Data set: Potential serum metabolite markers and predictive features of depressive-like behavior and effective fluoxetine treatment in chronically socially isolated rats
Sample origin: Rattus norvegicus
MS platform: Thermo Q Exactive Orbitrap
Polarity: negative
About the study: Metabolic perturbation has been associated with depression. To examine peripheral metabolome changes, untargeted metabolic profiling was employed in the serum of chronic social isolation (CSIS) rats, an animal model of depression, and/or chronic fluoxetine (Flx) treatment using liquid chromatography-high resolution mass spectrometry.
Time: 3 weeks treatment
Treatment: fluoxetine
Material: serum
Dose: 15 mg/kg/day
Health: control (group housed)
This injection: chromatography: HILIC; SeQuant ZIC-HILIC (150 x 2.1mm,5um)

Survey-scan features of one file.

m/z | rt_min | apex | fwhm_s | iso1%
336.1517 | 5.82 | 1.0e5 | 17 | -
389.1203 | 5.82 | 1.0e5 | 17 | 16
282.1345 | 5.82 | 9.9e4 | 20 | 16
841.4160 | 5.82 | 8.5e4 | 17 | 59
206.0827 | 5.82 | 7.6e4 | 20 | -
235.0687 | 5.82 | 7.4e4 | 13 | -
155.0473 | 5.82 | 6.8e4 | 20 | -
208.0620 | 5.82 | 6.7e4 | 23 | -
157.0376 | 5.82 | 6.0e4 | 13 | -
364.0167 | 5.82 | 5.8e4 | 20 | -
362.1011 | 5.82 | 4.3e4 | 17 | -
236.9714 | 5.82 | 4.2e4 | 13 | -
186.0931 | 5.82 | 4.0e4 | 17 | -
753.2743 | 5.82 | 3.2e4 | 17 | -
619.2728 | 5.82 | 2.9e4 | 30 | -
311.0771 | 5.82 | 2.4e4 | 17 | -
364.0982 | 5.82 | 1.7e4 | 17 | -
236.0526 | 5.82 | 1.5e4 | 17 | -
137.8930 | 5.82 | 1.2e4 | 23 | -
157.0516 | 5.82 | 1.2e4 | 50 | -
399.1478 | 5.82 | 1.2e4 | 17 | -
502.1575 | 5.82 | 1.1e4 | 13 | -
142.0520 | 5.87 | 2.0e5 | 33 | 9
138.0320 | 5.87 | 4.0e4 | 43 | -
444.3324 | 5.87 | 3.2e4 | 13 | -
259.9627 | 5.87 | 3.1e4 | 87 | -
100.0413 | 5.87 | 1.4e4 | 60 | -
164.0727 | 5.87 | 1.4e4 | 23 | -
150.0361 | 5.87 | 1.1e4 | 50 | -
839.4009 | 5.93 | 1.3e5 | 17 | 48
162.8401 | 5.93 | 1.1e5 | 53 | -
686.3327 | 5.93 | 5.3e4 | 13 | -
699.3170 | 5.93 | 4.5e4 | 13 | -
662.3215 | 5.93 | 4.0e4 | 13 | -
99.9267 | 5.93 | 3.7e4 | 113 | -
89.0148 | 5.93 | 3.5e4 | 33 | -
233.0477 | 5.93 | 2.6e4 | 53 | -
773.5342 | 5.93 | 2.0e4 | 20 | -
276.0181 | 5.93 | 1.7e4 | 23 | -
189.9506 | 5.93 | 1.2e4 | 23 | -
127.8715 | 5.93 | 1.1e4 | 40 | -
68.9957 | 5.93 | 8.8e3 | 96 | -
203.0375 | 5.98 | 3.5e5 | 53 | 6
92.0351 | 5.98 | 3.3e5 | 27 | -
187.0426 | 5.98 | 2.9e5 | 20 | 9
126.9371 | 5.98 | 2.8e5 | 27 | -
132.8690 | 5.98 | 2.0e5 | 178 | -
688.3009 | 5.98 | 1.3e5 | 17 | 53
128.0704 | 5.98 | 9.5e4 | 17 | -
204.0517 | 5.98 | 8.4e4 | 17 | -
618.2951 | 5.98 | 8.2e4 | 17 | 33
219.0321 | 5.98 | 7.2e4 | 50 | -
186.0463 | 5.98 | 6.7e4 | 17 | -
137.0368 | 5.98 | 6.0e4 | 17 | -
580.2568 | 5.98 | 5.4e4 | 13 | -
747.5183 | 5.98 | 4.5e4 | 20 | 45
692.3339 | 5.98 | 3.8e4 | 13 | -
240.9790 | 5.98 | 3.8e4 | 13 | -
185.0573 | 5.98 | 3.4e4 | 17 | -
115.0220 | 5.98 | 3.3e4 | 20 | -
745.5028 | 5.98 | 2.9e4 | 13 | -
253.0597 | 5.98 | 2.5e4 | 17 | -
814.3330 | 5.98 | 2.4e4 | 13 | -
118.0060 | 5.98 | 2.3e4 | 43 | -
632.3107 | 5.98 | 2.1e4 | 13 | -
108.0467 | 5.98 | 1.9e4 | 57 | -
218.0357 | 5.98 | 1.8e4 | 60 | -
119.0264 | 5.98 | 1.5e4 | 67 | -
150.9925 | 5.98 | 1.3e4 | 40 | -
122.8996 | 5.98 | 1.2e4 | 33 | -
139.0160 | 5.98 | 1.1e4 | 50 | -
80.9752 | 5.98 | 1.1e4 | 33 | -
185.1190 | 5.98 | 9.9e3 | 46 | -
730.3596 | 6.04 | 2.9e5 | 13 | 47
188.0360 | 6.04 | 9.8e4 | 20 | -
144.0465 | 6.04 | 9.7e4 | 20 | -
315.0831 | 6.04 | 4.3e4 | 13 | -
597.2470 | 6.04 | 2.5e4 | 23 | -
477.1042 | 6.04 | 2.4e4 | 10 | -
570.2267 | 6.04 | 1.7e4 | 20 | -
332.0732 | 6.04 | 1.3e4 | 13 | -
321.0397 | 6.09 | 8.9e4 | 13 | -
280.0784 | 6.09 | 6.6e4 | 20 | -
280.0859 | 6.09 | 5.8e4 | 17 | -
812.4338 | 6.09 | 4.5e4 | 20 | -
361.1504 | 6.09 | 2.3e4 | 23 | -
181.0185 | 6.09 | 1.9e4 | 17 | -
194.1193 | 6.09 | 1.8e4 | 17 | -
359.1345 | 6.09 | 1.8e4 | 77 | -
858.5228 | 6.09 | 1.4e4 | 40 | -
89.0374 | 6.09 | 1.4e4 | 40 | -
136.0415 | 6.09 | 1.3e4 | 23 | -
298.1537 | 6.09 | 1.2e4 | 13 | -
217.0725 | 6.09 | 1.2e4 | 23 | -
94.9728 | 6.09 | 1.1e4 | 26 | -
528.2625 | 6.09 | 1.0e4 | 33 | -
294.1557 | 6.09 | 8.9e3 | 17 | -
170.1197 | 6.09 | 8.4e3 | 13 | -
234.0080 | 6.15 | 4.7e5 | 13 | -
172.0989 | 6.15 | 4.2e5 | 17 | 7
